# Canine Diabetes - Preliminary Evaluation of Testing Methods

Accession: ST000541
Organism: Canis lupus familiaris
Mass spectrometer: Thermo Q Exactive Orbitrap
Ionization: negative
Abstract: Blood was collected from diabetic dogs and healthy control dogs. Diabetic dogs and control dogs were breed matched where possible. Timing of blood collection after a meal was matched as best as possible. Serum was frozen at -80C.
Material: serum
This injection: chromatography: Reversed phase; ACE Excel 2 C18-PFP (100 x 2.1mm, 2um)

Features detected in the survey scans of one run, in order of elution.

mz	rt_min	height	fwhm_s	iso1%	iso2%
187.942	14.09	8.1e4	127	-	-
544.317	14.09	7.7e4	4	25	33
332.846	14.10	2.8e4	19	-	-
247.170	14.12	5.5e4	3	-	-
92.084	14.12	5.5e4	8	-	-
128.929	14.12	3.6e4	63	-	-
300.262	14.12	3.2e4	2	-	-
361.205	14.14	1.3e5	4	-	-
120.996	14.14	8.6e4	4	-	-
108.020	14.14	3.2e4	13	-	-
239.059	14.16	3.1e4	25	-	-
257.858	14.17	4.6e4	50	-	-
747.566	14.18	1.5e5	53	-	-
260.916	14.18	1.4e5	62	-	-
271.228	14.18	9.7e4	3	-	-
825.547	14.18	5.0e4	49	-	-
116.799	14.18	3.1e4	19	-	-
116.795	14.20	5.8e4	11	-	-
327.179	14.20	2.9e4	11	-	-
153.868	14.21	1.3e5	50	-	-
112.999	14.22	1.1e5	50	-	-
580.362	14.22	9.1e4	8	34	-
174.863	14.22	8.8e4	51	-	-
638.367	14.22	4.6e4	11	39	-
201.906	14.22	3.3e4	39	-	-
326.187	14.24	1.2e5	32	-	-
132.057	14.24	5.6e4	3	-	-
383.291	14.24	5.5e4	3	-	-
159.067	14.24	3.3e4	6	-	-
264.859	14.24	3.2e4	49	-	-
113.035	14.24	3.0e4	3	-	-
299.259	14.25	2.0e5	3	-	-
480.309	14.27	3.5e5	4	29	-
293.179	14.28	1.9e5	12	17	-
509.124	14.28	9.1e4	43	-	-
92.084	14.28	6.9e4	8	-	-
117.060	14.28	5.8e4	6	-	-
113.926	14.28	5.7e4	231	-	-
898.579	14.28	5.6e4	49	-	-
599.320	14.28	2.9e4	11	-	-
